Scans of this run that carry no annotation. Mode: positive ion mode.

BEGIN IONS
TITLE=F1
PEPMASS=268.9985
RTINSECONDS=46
268.9986 93
186.9962 55
186.9923 100
186.9865 31
186.9807 13
105.0268 9
104.9993 13
104.9949 20
104.9920 22
104.9877 9
END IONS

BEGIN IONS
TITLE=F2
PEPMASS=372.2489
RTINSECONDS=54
372.2469 100
241.1692 20
59.0654 10
END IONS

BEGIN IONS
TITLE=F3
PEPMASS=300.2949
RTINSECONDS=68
300.2979 17
283.3274 5
283.2584 5
283.2180 5
283.1728 100
283.1681 45
283.1490 11
214.9469 11
177.1107 11
133.0866 11
END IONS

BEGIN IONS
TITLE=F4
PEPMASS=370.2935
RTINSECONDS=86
370.2925 100
255.1613 7
252.1685 7
215.1350 7
214.1394 7
174.1128 7
173.0926 7
171.1020 7
85.0386 7
59.0621 7
END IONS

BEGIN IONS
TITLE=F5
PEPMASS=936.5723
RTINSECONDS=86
936.5726 100
936.5597 100
933.7297 5
933.6174 5
927.6392 5
927.2778 5
874.8455 10
670.7312 5
END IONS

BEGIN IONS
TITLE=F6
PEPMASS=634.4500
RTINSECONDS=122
634.4575 99
634.4504 100
574.8504 6
574.2983 6
574.2476 6
572.9380 6
572.8975 6
572.8501 6
289.2341 6
89.0617 6
END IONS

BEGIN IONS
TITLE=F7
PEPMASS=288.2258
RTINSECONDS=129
272.3226 8
272.0079 8
271.8425 8
271.3023 8
271.2720 31
271.2604 100
271.2511 31
213.1525 15
200.1751 15
59.0699 8
END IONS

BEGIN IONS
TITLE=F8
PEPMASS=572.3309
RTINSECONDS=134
572.3365 71
572.3297 100
572.3230 88
184.0730 24
83.1164 6
END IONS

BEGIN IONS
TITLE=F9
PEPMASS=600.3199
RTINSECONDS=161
600.3218 100
600.3115 83
569.2833 11
540.2864 11
518.3297 22
518.3168 28
518.2975 11
104.1036 5
END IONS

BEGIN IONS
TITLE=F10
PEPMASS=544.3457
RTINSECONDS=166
544.3485 100
544.3386 70
426.3540 4
395.9539 4
346.0941 4
309.2267 4
296.9190 4
182.2052 4
59.0691 8
59.0615 8
END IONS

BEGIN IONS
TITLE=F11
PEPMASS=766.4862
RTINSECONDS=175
766.4924 87
766.4846 100
519.3260 27
519.3099 20
518.3315 27
518.3251 32
518.3187 43
518.3058 24
496.3392 20
END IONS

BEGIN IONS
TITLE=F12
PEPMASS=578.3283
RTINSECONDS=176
578.3351 84
578.3250 100
526.8358 6
526.3008 6
520.3214 6
518.3315 6
104.1051 3
END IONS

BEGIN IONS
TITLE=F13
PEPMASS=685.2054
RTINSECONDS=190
685.2128 45
685.2017 100
221.0825 5
END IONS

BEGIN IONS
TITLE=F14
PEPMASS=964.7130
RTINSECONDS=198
964.7230 100
964.7054 95
104.1152 5
END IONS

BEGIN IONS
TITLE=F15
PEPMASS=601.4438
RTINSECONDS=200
601.4448 100
593.4397 11
592.9270 18
59.0644 6
END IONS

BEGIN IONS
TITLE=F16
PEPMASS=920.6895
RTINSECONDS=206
920.6867 100
903.6564 9
858.9889 4
858.7902 4
858.6287 4
511.3396 4
114.9960 4
END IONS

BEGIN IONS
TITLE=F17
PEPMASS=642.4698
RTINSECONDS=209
642.4733 67
642.4661 100
640.4658 11
584.4063 33
59.0623 11
END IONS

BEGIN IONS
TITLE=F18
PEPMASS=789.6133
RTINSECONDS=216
789.6136 100
789.6017 46
728.0421 4
727.9659 4
727.8401 4
718.0162 4
705.2729 4
685.8483 4
153.0833 4
113.1431 4
END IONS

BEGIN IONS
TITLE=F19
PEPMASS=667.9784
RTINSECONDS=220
667.9841 100
667.9695 72
572.7329 5
133.0870 5
89.0621 5
END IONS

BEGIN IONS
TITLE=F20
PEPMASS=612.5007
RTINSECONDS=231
612.5017 100
595.4669 11
315.2561 7
END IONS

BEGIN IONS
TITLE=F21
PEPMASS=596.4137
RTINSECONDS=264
596.4207 100
596.4138 74
561.4868 10
543.3657 10
403.3562 16
59.0677 5
END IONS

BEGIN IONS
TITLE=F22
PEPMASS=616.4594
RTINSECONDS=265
616.4625 67
616.4520 100
614.5662 8
607.9466 8
177.1070 4
END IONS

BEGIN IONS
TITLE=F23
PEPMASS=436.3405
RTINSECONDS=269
436.3461 100
436.3402 78
419.3758 28
419.3700 28
419.3382 11
391.2956 33
391.2844 28
391.2788 33
279.1576 11
261.1417 11
END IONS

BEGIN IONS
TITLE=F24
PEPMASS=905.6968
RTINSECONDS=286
905.7039 93
905.6954 100
905.6869 99
888.6744 4
860.6537 4
265.1659 2
END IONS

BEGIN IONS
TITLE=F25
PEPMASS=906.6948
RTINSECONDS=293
906.6958 100
906.6873 96
853.8702 5
845.5754 5
829.1235 5
823.6241 5
818.9960 5
817.6581 5
221.1013 5
169.1932 5
END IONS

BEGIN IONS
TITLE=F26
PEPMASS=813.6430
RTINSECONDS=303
813.6516 99
813.6395 100
596.8569 6
END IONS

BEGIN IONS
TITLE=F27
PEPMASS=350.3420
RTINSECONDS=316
350.3471 55
350.3418 100
333.2959 22
151.0952 16
END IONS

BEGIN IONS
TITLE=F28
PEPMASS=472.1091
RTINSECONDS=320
472.1128 100
472.1036 72
409.9104 5
409.0527 5
393.9804 5
386.9699 5
373.8340 5
367.3552 5
172.1132 11
116.0517 5
END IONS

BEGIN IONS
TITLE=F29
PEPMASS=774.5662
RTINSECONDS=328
774.5756 82
774.5637 79
774.5558 100
756.5812 14
756.5695 43
756.5578 57
756.5500 64
756.5384 50
756.5306 43
756.5228 28
END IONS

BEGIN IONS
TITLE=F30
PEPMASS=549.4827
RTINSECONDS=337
549.4891 75
549.4758 100
541.4080 19
540.9051 37
489.2408 19
END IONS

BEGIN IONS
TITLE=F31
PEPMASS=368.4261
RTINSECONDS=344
368.4302 100
368.4248 95
351.2329 11
59.0579 5
END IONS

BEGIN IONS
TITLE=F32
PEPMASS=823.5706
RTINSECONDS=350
823.5596 100
805.5670 21
805.5469 16
184.0712 5
END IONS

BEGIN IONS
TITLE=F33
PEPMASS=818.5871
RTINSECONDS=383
818.5906 100
818.5826 56
784.5906 8
784.5590 5
653.8497 3
END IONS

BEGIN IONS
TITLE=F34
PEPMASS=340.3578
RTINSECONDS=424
340.3622 100
280.9263 6
58.8910 6
END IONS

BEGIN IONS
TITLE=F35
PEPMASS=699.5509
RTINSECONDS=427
699.5524 100
598.0212 12
571.8171 12
552.8773 12
537.5010 12
529.4048 12
519.4845 12
59.0590 12
END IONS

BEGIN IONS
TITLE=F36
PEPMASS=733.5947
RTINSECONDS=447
733.5967 61
733.5853 53
675.5646 39
675.5573 47
675.5425 72
675.5242 100
674.7863 7
673.4180 7
END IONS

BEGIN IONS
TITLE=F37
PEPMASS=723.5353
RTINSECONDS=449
723.5391 75
723.5276 100
692.6734 10
END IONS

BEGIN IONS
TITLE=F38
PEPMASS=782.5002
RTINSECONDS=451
782.5055 64
782.4976 100
184.0677 5
END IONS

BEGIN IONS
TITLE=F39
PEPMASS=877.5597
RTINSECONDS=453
877.5662 89
877.5579 100
860.5641 29
860.5392 39
860.5144 44
600.5217 25
600.5148 39
600.5009 64
600.4940 20
600.4767 15
END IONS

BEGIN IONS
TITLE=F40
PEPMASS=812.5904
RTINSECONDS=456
812.5854 84
754.5750 21
754.5516 54
754.5400 100
754.5322 67
754.5206 75
754.5090 25
754.5012 29
END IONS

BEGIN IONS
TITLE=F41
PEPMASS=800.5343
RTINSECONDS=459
800.5388 84
800.5308 100
800.5228 84
369.3457 5
END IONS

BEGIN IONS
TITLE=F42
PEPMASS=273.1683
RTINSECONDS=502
273.1659 100
231.1313 9
214.0226 5
213.1368 5
213.1182 5
199.2075 5
199.1776 5
175.0640 5
99.1210 9
59.0605 5
END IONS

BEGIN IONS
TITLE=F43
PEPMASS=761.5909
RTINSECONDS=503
761.5990 62
761.5912 100
761.5834 56
744.5547 36
572.5703 37
572.5635 55
572.5568 55
572.5500 42
572.5432 58
572.5365 33
END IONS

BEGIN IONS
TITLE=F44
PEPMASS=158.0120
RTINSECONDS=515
158.0138 69
158.0103 100
98.9745 64
98.0028 4
97.9944 4
END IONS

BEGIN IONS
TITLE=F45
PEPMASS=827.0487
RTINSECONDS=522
827.0598 69
827.0516 53
827.0394 100
184.0716 5
END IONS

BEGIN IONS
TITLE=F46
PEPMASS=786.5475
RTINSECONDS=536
786.5532 100
786.5413 91
728.5698 19
726.5652 40
726.5576 40
726.5461 19
END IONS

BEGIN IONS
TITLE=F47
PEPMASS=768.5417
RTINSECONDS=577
768.5448 56
768.5330 100
627.5386 11
627.5173 4
229.0866 4
184.0811 7
END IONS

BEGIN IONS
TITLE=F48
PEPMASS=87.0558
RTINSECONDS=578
87.0562 92
87.0535 100
69.0678 4
69.0326 4
59.0691 4
59.0648 9
59.0593 4
59.0550 8
59.0506 8
58.8977 4
END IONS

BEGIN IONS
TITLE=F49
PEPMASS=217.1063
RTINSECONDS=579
217.1092 52
217.1050 100
200.1857 4
158.0157 30
158.0103 37
111.1161 7
98.9745 7
59.0625 4
END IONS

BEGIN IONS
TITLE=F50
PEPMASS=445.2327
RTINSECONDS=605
445.2385 56
445.2325 100
429.0977 12
429.0860 8
428.3692 8
415.7661 8
341.0083 8
59.0603 12
END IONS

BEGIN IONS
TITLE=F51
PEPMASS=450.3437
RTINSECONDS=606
450.3481 100
141.1246 4
60.0700 9
60.0656 4
60.0590 4
60.0229 4
59.0613 32
END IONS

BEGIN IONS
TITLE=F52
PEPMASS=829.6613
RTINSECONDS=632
829.6692 93
829.6611 100
829.6489 99
771.6374 60
771.6295 49
771.6216 61
771.6138 78
771.6021 88
771.5942 72
771.5824 66
END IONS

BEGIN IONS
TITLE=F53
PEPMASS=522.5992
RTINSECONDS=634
522.5967 100
463.0116 5
462.2184 5
418.8695 5
416.8391 5
375.0096 5
361.0995 5
337.2050 5
118.1296 5
88.1140 5
END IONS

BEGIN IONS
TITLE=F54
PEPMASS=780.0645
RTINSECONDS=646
780.5633 53
780.5554 58
780.5436 31
780.5356 22
780.5199 9
780.1055 13
780.0779 58
780.0660 96
780.0542 100
780.0305 47
END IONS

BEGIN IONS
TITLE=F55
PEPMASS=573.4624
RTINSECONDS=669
573.4667 87
573.4566 100
515.2744 4
513.1277 4
499.2494 4
490.1862 4
429.2856 4
418.2913 4
59.0725 4
59.0617 14
END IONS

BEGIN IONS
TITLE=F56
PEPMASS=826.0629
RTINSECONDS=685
826.0680 100
826.0558 84
809.6110 51
809.5788 51
768.5757 33
685.4277 33
END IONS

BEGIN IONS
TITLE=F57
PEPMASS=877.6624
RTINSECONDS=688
877.6707 85
877.6582 42
877.6498 100
819.6478 26
819.6235 42
819.6114 52
819.6033 47
819.5952 47
819.5831 31
END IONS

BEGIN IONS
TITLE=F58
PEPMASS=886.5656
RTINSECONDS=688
886.5712 100
886.5586 59
842.5836 15
842.5590 15
END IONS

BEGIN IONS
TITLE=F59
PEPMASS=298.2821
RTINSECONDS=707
298.2838 100
298.2790 86
266.2554 36
266.2508 23
256.9639 14
248.2535 14
248.2469 18
248.2402 18
136.1258 9
121.1008 9
END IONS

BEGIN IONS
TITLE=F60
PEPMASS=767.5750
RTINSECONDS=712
767.5856 96
767.5660 100
724.4989 4
721.8506 4
714.7203 4
708.4864 4
708.1592 4
694.2267 4
670.5435 4
END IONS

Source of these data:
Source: Homo sapiens
Preparation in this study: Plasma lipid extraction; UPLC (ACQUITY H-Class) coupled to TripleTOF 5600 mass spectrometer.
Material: plasma
Dataset: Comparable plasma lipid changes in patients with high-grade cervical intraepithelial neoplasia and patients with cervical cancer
